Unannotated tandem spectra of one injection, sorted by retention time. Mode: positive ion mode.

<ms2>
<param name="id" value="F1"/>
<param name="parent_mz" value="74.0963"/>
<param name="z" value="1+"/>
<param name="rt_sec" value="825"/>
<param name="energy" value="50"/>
<masses>46.0651 74.0964</masses>
<heights>103 999</heights>
</ms2>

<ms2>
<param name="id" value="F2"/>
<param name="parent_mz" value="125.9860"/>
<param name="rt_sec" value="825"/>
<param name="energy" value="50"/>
<masses>42.5522 43.4477 60.6984 70.8785 94.4695 100.2736 108.0444 121.7693</masses>
<heights>593 657 632 568 579 598 999 645</heights>
</ms2>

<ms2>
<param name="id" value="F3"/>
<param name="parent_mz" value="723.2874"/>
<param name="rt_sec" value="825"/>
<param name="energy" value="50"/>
<masses>103.3063 228.4273 280.7998 389.8097 565.2254</masses>
<heights>697 999 698 723 729</heights>
</ms2>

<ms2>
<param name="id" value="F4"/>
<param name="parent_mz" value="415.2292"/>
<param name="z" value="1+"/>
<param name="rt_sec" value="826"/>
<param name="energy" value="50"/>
<masses>51.8949 70.0651 86.9454 288.3374</masses>
<heights>300 999 301 377</heights>
</ms2>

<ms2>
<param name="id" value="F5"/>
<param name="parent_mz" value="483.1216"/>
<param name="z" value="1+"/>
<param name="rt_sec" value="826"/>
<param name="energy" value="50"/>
<masses>87.6787 133.2337 180.1173 325.1308</masses>
<heights>723 999 869 865</heights>
</ms2>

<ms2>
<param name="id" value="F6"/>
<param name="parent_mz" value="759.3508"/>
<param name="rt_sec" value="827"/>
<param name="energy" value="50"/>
<masses>120.0809 175.9032 289.1203 621.9972</masses>
<heights>876 928 999 909</heights>
</ms2>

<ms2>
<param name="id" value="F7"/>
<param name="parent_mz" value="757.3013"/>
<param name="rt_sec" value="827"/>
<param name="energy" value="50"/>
<masses>84.0805 86.0961 94.0852 110.0714 120.0813 129.1021 238.8758</masses>
<heights>751 581 347 999 593 396 364</heights>
</ms2>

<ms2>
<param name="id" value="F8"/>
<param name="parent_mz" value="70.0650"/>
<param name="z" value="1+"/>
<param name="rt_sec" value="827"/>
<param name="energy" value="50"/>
<masses>43.9033 70.0650</masses>
<heights>8 999</heights>
</ms2>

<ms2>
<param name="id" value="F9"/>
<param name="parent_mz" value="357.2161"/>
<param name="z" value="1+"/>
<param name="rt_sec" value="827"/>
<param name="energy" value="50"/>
<masses>52.1430 58.0655 62.3697 94.5212 100.2746 191.9122 195.6029 258.4655 292.7079</masses>
<heights>906 918 872 901 816 801 948 904 999</heights>
</ms2>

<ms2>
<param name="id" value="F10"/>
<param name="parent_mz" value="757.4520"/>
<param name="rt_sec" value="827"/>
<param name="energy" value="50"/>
<masses>84.0808 86.0966 109.9680 110.0712 129.1028 185.0563 300.2964 305.9983</masses>
<heights>586 506 310 999 473 325 380 302</heights>
</ms2>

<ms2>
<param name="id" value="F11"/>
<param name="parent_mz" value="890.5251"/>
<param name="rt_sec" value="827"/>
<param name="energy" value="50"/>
<masses>767.4700</masses>
<heights>999</heights>
</ms2>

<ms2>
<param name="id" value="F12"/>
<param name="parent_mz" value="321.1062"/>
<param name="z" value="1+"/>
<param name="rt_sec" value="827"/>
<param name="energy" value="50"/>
<masses>145.0270 151.5026 183.2647 264.9853</masses>
<heights>999 929 809 922</heights>
</ms2>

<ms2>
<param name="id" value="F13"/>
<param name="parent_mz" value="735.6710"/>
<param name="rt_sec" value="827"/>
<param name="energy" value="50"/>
<masses>81.0483 90.9540 152.8760 192.2322</masses>
<heights>836 999 815 923</heights>
</ms2>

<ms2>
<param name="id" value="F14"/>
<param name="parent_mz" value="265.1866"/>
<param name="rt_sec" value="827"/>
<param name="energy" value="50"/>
<masses>69.8130 78.2553 88.3520 185.6586 227.2507</masses>
<heights>974 938 999 965 972</heights>
</ms2>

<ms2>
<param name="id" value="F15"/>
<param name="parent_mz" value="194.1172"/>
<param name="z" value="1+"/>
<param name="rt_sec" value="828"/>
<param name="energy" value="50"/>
<masses>55.9291 58.0651 107.0497 135.0439 194.1173</masses>
<heights>74 281 196 999 444</heights>
</ms2>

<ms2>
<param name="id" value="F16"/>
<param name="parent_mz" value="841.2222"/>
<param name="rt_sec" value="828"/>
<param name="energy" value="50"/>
<masses>605.2193 693.3933 822.3843</masses>
<heights>837 999 910</heights>
</ms2>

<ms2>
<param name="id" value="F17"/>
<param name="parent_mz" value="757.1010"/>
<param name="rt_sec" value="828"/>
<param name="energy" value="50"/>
<masses>84.0805 86.0964 110.0712 120.0814 129.1027</masses>
<heights>558 494 999 471 297</heights>
</ms2>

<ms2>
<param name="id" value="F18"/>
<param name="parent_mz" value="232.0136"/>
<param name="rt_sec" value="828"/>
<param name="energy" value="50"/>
<masses>53.1168 53.3731 54.8571 60.5127 66.3063 74.6001 111.1849 187.6693</masses>
<heights>793 999 892 869 820 791 841 811</heights>
</ms2>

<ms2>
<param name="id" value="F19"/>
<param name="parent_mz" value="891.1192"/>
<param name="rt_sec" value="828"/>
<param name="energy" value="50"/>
<masses>604.5974 678.7182 707.3889 750.4122 767.0042 855.4632</masses>
<heights>808 963 899 999 942 971</heights>
</ms2>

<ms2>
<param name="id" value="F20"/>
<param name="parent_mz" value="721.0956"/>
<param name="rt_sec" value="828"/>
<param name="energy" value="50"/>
<masses>84.0807 86.0965 110.0720 266.0780</masses>
<heights>999 879 738 600</heights>
</ms2>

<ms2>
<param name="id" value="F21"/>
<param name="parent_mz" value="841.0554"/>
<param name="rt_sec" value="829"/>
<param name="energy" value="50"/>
<masses>514.4282 654.3638</masses>
<heights>999 870</heights>
</ms2>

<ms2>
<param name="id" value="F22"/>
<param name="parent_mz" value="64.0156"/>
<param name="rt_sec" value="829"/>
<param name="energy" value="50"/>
<masses>43.6402 46.7209</masses>
<heights>911 999</heights>
</ms2>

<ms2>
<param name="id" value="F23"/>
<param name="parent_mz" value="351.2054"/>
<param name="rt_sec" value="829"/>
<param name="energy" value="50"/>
<masses>259.0039 290.1653 304.2513 351.2069</masses>
<heights>915 973 986 999</heights>
</ms2>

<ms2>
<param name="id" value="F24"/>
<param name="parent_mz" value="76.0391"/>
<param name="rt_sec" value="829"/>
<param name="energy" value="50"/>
<masses>48.4760 49.4831 55.8559 56.7212 76.0396</masses>
<heights>891 834 790 837 999</heights>
</ms2>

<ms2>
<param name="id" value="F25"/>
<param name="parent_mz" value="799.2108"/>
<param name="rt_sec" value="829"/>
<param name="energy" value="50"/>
<masses>86.0963 110.0712 228.4168</masses>
<heights>368 999 494</heights>
</ms2>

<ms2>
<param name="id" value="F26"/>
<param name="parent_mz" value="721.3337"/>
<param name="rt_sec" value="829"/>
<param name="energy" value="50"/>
<masses>513.5783</masses>
<heights>999</heights>
</ms2>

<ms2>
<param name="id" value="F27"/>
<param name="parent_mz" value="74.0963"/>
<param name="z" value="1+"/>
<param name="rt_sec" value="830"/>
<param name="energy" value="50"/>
<masses>46.0650 74.0963</masses>
<heights>112 999</heights>
</ms2>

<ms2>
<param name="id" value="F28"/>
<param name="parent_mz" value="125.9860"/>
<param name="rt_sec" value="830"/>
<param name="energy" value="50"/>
<masses>60.5454 64.4643 84.9593 94.7419 108.0446</masses>
<heights>615 622 999 680 954</heights>
</ms2>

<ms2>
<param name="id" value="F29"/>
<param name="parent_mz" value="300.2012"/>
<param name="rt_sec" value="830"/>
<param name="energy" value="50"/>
<masses>51.8627 63.1983 67.1242 70.8289 109.9524</masses>
<heights>908 961 999 946 940</heights>
</ms2>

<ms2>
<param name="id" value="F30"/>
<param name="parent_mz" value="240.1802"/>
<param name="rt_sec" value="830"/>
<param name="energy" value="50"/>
<masses>57.0762 69.9127 117.9639 135.9893 141.1185 182.8727 209.0715 212.1244 217.9737 229.1535</masses>
<heights>808 709 744 741 700 719 999 750 757 799</heights>
</ms2>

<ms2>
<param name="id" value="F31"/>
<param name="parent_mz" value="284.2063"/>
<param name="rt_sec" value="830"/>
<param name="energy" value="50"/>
<masses>55.7021 85.5652 94.3147 110.8974</masses>
<heights>999 832 744 770</heights>
</ms2>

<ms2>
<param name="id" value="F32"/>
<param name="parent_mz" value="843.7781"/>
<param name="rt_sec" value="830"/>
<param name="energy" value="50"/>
<masses>91.0662 110.0715 120.0799 129.1015 567.4470</masses>
<heights>274 999 378 468 327</heights>
</ms2>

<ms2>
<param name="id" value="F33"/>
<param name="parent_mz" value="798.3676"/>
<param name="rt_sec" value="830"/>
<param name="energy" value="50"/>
<masses>91.1507 110.0710 219.0154</masses>
<heights>854 999 648</heights>
</ms2>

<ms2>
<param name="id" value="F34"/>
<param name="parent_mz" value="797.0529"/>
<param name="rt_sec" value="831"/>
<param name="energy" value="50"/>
<masses>1098.9078 1752.5464 3228.1018</masses>
<heights>914 995 999</heights>
</ms2>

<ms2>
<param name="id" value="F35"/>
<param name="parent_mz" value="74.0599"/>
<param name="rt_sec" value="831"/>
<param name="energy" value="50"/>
<masses>46.0650 74.0604</masses>
<heights>999 63</heights>
</ms2>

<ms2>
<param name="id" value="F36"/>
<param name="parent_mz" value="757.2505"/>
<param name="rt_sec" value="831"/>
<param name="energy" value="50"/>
<masses>458.3587 477.1426 502.6767 549.0167 578.1392 598.3893 629.5848 632.3430 693.6047 695.1146</masses>
<heights>830 856 845 873 999 998 789 795 787 920</heights>
</ms2>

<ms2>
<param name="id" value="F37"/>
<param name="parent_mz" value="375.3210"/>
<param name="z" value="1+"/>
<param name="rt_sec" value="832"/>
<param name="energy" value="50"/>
<masses>59.7615 76.5848 80.6467 150.3559 206.3962 215.4500</masses>
<heights>999 888 896 931 964 906</heights>
</ms2>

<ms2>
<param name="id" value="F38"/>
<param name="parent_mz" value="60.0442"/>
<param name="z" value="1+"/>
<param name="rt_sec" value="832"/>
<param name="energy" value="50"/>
<masses>42.0339 43.0178 60.0443</masses>
<heights>12 355 999</heights>
</ms2>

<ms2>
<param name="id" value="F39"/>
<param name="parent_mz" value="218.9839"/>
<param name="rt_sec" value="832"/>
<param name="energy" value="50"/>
<masses>49.0879 58.6311 63.0905 69.5808 91.8716 141.4513 154.9421</masses>
<heights>952 983 914 835 999 920 982</heights>
</ms2>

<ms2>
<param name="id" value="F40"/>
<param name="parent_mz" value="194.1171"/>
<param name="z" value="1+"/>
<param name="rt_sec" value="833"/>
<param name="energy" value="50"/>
<masses>58.0651 107.0493 132.9329 135.0440 194.1175</masses>
<heights>306 251 70 999 558</heights>
</ms2>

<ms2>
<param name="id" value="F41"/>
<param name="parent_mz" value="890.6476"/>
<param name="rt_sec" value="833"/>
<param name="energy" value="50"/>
<masses>467.5587</masses>
<heights>999</heights>
</ms2>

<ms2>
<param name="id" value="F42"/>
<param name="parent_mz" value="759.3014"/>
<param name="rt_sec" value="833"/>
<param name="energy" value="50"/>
<masses>84.0807 86.0965 103.1364 110.0714 124.8847 197.2413</masses>
<heights>733 450 400 999 385 395</heights>
</ms2>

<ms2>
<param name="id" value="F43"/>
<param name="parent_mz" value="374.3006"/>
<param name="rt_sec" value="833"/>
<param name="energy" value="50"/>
<masses>95.0321 107.0338 186.9988 225.9891 288.8478</masses>
<heights>883 862 843 999 801</heights>
</ms2>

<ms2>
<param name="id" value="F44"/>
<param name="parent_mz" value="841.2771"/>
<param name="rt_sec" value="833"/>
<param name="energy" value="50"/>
<masses>442.0079 473.2565 767.4399 792.5370</masses>
<heights>788 653 999 857</heights>
</ms2>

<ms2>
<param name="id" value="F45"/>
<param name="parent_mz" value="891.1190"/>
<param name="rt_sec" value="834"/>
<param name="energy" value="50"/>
<masses>607.9802 636.3383 654.3615</masses>
<heights>918 999 804</heights>
</ms2>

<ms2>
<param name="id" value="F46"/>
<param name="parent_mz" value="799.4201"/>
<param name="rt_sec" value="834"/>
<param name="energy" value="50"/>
<masses>84.0809 86.0964 110.0711 129.1020 164.9914 310.9756 409.0207 488.1844</masses>
<heights>766 623 999 638 456 496 460 475</heights>
</ms2>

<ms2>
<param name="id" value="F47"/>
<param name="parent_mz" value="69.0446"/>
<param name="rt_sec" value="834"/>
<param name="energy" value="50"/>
<masses>54.0377 69.0447</masses>
<heights>160 999</heights>
</ms2>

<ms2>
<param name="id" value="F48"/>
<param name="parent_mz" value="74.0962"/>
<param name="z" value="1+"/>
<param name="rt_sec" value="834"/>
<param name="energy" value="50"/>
<masses>46.0650 74.0963</masses>
<heights>101 999</heights>
</ms2>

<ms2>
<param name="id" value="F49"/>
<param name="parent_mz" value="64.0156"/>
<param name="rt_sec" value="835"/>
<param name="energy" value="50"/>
<masses>41.5730 44.1009 44.9819 45.6879 46.8435 47.8985 47.9498 49.0404 50.2929 50.7509</masses>
<heights>865 969 906 852 860 999 995 897 875 877</heights>
</ms2>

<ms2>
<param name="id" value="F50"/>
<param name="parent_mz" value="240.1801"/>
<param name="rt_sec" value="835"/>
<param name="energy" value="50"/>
<masses>51.7066 55.0657 71.1753 72.7536 95.2669 106.1342 109.6873 195.5868</masses>
<heights>999 723 738 856 770 790 755 808</heights>
</ms2>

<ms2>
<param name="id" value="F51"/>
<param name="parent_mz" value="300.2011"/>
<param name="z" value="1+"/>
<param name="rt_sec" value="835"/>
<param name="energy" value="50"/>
<masses>52.1232 55.5550 59.6885</masses>
<heights>983 999 964</heights>
</ms2>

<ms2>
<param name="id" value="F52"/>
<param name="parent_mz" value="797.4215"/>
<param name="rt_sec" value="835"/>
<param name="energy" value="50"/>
<masses>450.2692 674.1923</masses>
<heights>999 800</heights>
</ms2>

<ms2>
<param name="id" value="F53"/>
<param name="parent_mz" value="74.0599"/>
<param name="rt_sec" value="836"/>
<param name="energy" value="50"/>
<masses>46.0650 74.0601</masses>
<heights>999 47</heights>
</ms2>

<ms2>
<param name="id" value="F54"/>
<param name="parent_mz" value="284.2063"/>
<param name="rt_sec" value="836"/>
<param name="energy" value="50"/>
<masses>55.8370 78.4558 112.2854 149.3825</masses>
<heights>851 944 999 952</heights>
</ms2>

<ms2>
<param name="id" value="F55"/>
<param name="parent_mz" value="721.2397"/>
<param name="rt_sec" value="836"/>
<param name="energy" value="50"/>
<masses>81.4393 87.9413 110.0714 130.6785 151.2614 208.5952</masses>
<heights>509 525 999 547 589 530</heights>
</ms2>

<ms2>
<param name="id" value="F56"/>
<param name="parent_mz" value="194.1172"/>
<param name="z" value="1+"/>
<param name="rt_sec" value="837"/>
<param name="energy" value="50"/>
<masses>44.0425 58.0653 107.0491 135.0439 194.1181</masses>
<heights>72 290 236 999 486</heights>
</ms2>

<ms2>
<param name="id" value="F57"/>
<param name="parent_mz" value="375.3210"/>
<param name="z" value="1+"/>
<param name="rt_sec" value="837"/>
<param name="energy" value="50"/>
<masses>227.5150 343.2830</masses>
<heights>843 999</heights>
</ms2>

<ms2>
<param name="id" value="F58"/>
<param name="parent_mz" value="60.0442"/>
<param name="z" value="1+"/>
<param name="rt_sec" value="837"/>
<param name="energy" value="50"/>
<masses>42.0337 43.0178 60.0443</masses>
<heights>26 367 999</heights>
</ms2>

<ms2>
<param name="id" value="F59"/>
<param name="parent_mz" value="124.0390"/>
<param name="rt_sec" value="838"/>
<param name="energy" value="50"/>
<masses>80.0491 124.0395</masses>
<heights>113 999</heights>
</ms2>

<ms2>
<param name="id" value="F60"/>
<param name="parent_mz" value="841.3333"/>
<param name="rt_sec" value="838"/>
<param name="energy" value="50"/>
<masses>767.4346 772.4273</masses>
<heights>999 842</heights>
</ms2>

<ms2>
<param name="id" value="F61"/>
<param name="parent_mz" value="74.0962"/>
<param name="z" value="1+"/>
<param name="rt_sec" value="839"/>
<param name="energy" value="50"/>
<masses>46.0650 74.0963</masses>
<heights>106 999</heights>
</ms2>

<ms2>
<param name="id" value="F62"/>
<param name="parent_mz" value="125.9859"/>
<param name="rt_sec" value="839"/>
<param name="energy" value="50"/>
<masses>46.9363 84.9598 88.0900 108.0444 114.0960</masses>
<heights>489 657 426 999 390</heights>
</ms2>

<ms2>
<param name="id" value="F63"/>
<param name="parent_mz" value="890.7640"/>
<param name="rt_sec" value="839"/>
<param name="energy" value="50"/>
<masses>502.4967 654.3566 758.3253 767.4496 884.4778</masses>
<heights>445 999 627 786 589</heights>
</ms2>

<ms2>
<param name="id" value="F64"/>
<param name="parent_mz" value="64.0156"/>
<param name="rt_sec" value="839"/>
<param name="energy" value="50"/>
<masses>46.5565 47.1028 47.2627 49.4327 49.5935</masses>
<heights>858 769 765 999 768</heights>
</ms2>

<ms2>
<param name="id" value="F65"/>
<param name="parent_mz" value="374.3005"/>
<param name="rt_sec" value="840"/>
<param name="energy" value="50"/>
<masses>79.9231 167.0199 191.6182 212.3850 324.7099</masses>
<heights>826 999 935 830 978</heights>
</ms2>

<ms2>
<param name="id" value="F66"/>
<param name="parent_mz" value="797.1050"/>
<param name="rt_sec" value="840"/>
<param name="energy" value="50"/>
<masses>518.8439 554.2778</masses>
<heights>999 892</heights>
</ms2>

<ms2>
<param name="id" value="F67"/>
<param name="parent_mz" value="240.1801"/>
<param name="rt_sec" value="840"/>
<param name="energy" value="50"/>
<masses>58.8788 61.0620 74.0870 77.7566 84.7790 91.8372 94.5800 102.4806 109.5879 130.2465</masses>
<heights>883 956 819 849 914 999 853 899 820 859</heights>
</ms2>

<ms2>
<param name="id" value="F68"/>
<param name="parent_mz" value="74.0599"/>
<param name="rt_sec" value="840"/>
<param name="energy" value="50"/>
<masses>46.0650 74.0600</masses>
<heights>999 64</heights>
</ms2>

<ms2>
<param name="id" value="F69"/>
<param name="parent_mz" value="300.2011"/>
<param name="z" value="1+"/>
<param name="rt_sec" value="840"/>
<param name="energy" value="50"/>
<masses>91.0593 118.4689 176.6338</masses>
<heights>967 977 999</heights>
</ms2>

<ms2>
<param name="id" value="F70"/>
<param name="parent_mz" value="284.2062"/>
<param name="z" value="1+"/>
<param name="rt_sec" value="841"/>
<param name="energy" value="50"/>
<masses>104.4221 120.5452 125.0485 130.1906 228.4295</masses>
<heights>613 516 602 501 999</heights>
</ms2>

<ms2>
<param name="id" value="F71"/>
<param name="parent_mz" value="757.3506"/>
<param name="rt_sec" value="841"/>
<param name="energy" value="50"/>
<masses>753.9491</masses>
<heights>999</heights>
</ms2>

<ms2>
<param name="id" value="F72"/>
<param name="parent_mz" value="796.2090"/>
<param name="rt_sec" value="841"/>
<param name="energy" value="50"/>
<masses>84.0806 110.0717 122.1788 197.3342 228.4371 567.7690</masses>
<heights>999 792 599 533 865 613</heights>
</ms2>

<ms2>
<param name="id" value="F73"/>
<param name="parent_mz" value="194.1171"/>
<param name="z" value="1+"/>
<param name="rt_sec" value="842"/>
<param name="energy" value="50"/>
<masses>52.0101 58.0652 107.0491 135.0441 194.1174</masses>
<heights>128 341 158 999 699</heights>
</ms2>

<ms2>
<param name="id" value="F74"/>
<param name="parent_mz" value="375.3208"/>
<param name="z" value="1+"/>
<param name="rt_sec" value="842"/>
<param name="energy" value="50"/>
<masses>71.8560 76.2735 76.4025 270.0146</masses>
<heights>884 964 939 999</heights>
</ms2>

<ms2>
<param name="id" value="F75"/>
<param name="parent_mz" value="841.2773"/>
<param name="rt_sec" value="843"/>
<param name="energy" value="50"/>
<masses>553.3126 654.3582 658.6066 767.4328</masses>
<heights>601 999 555 829</heights>
</ms2>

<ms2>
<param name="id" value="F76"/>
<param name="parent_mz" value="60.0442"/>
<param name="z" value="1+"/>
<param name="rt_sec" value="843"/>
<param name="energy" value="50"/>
<masses>42.0337 43.0178 60.0443</masses>
<heights>17 356 999</heights>
</ms2>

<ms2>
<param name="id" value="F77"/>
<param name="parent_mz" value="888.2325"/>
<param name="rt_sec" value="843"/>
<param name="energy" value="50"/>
<masses>94.4072 228.4356 462.8962</masses>
<heights>960 915 999</heights>
</ms2>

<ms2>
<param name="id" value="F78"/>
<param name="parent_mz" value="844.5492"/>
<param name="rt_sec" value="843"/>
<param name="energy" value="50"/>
<masses>110.0711 458.1934 544.6430</masses>
<heights>999 259 258</heights>
</ms2>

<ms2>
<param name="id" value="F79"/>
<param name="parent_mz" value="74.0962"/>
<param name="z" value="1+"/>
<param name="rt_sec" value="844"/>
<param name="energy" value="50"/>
<masses>46.0650 74.0963</masses>
<heights>106 999</heights>
</ms2>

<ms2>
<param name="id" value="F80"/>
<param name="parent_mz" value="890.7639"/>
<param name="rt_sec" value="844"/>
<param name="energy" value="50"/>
<masses>654.3600</masses>
<heights>999</heights>
</ms2>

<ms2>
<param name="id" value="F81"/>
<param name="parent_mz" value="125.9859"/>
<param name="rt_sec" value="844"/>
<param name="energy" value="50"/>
<masses>61.0025 84.9596 92.1066 108.0449</masses>
<heights>412 999 389 707</heights>
</ms2>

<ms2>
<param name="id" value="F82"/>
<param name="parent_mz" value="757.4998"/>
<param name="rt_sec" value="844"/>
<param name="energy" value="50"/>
<masses>756.5151 1795.2323 5365.3037</masses>
<heights>851 888 999</heights>
</ms2>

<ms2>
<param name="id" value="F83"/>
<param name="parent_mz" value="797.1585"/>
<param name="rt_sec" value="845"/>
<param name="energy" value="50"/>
<masses>531.3856</masses>
<heights>999</heights>
</ms2>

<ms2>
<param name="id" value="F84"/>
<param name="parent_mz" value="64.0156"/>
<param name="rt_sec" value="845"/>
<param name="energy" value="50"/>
<masses>41.6714 55.4860</masses>
<heights>999 775</heights>
</ms2>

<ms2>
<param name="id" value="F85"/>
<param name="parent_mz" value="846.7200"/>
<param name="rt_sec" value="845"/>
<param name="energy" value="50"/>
<masses>110.0714 120.0808 129.1031 602.0733 684.6482</masses>
<heights>999 404 298 310 273</heights>
</ms2>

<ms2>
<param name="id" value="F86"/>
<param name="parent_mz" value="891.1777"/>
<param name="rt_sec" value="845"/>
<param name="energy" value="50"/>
<masses>536.1099 536.2861 553.3213 767.4485 778.1735</masses>
<heights>519 562 539 999 450</heights>
</ms2>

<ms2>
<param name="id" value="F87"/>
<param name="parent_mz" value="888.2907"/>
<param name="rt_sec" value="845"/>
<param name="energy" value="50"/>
<masses>258.6104</masses>
<heights>999</heights>
</ms2>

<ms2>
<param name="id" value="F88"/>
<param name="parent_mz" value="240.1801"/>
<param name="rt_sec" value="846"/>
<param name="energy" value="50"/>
<masses>58.9870 66.3285 153.4845</masses>
<heights>783 999 837</heights>
</ms2>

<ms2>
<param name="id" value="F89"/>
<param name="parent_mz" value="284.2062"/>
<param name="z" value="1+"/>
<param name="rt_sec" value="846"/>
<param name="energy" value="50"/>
<masses>50.6515 138.1870 185.2014</masses>
<heights>890 923 999</heights>
</ms2>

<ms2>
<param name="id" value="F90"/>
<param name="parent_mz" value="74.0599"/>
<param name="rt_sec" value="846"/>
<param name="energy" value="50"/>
<masses>46.0650 74.0602</masses>
<heights>999 63</heights>
</ms2>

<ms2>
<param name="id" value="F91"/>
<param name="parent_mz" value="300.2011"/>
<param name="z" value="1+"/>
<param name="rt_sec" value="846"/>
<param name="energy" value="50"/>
<masses>95.8961 129.0241 159.9631 268.2240</masses>
<heights>752 999 798 915</heights>
</ms2>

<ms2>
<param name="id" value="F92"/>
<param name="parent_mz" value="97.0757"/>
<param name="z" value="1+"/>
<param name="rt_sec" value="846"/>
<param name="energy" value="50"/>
<masses>44.6663 97.0762</masses>
<heights>131 999</heights>
</ms2>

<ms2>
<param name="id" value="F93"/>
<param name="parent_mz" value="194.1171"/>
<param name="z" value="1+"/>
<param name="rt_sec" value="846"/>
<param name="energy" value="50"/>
<masses>58.0652 107.0491 135.0441 194.1174</masses>
<heights>245 271 999 565</heights>
</ms2>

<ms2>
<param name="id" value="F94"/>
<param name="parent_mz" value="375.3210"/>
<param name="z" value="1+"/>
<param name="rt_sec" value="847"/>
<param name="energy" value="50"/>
<masses>51.0646 57.6982 108.5077 144.6594 213.4396 241.1918</masses>
<heights>904 816 999 967 957 887</heights>
</ms2>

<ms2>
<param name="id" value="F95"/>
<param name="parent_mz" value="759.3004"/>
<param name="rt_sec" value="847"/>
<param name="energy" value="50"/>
<masses>84.0808 86.0964 110.0712 187.9356</masses>
<heights>470 360 999 228</heights>
</ms2>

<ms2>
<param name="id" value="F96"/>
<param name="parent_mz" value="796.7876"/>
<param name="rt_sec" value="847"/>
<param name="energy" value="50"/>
<masses>613.8934</masses>
<heights>999</heights>
</ms2>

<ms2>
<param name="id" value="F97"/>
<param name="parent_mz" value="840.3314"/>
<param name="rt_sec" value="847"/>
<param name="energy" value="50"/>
<masses>110.0710 129.1028 325.8893 592.8213</masses>
<heights>999 266 158 216</heights>
</ms2>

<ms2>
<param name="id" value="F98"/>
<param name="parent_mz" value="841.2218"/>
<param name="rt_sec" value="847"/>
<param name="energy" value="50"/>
<masses>577.8248 621.3453 654.3671 767.4468</masses>
<heights>641 831 999 741</heights>
</ms2>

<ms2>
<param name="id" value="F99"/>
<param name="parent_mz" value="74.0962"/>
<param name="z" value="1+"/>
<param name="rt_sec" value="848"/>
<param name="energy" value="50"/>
<masses>46.0651 74.0964</masses>
<heights>110 999</heights>
</ms2>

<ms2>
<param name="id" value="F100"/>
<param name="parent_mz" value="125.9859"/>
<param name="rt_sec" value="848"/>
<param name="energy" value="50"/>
<masses>50.2998 54.3647 56.1755 84.9599 90.2871 101.9393</masses>
<heights>851 787 791 827 889 999</heights>
</ms2>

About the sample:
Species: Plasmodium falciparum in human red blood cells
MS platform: Thermo Orbitrap Exploris 240
Treatment: vehicle (DMSO)
Strain: PfD7-GFP
Health: infected
Time: 8 h
Material: red blood cells
This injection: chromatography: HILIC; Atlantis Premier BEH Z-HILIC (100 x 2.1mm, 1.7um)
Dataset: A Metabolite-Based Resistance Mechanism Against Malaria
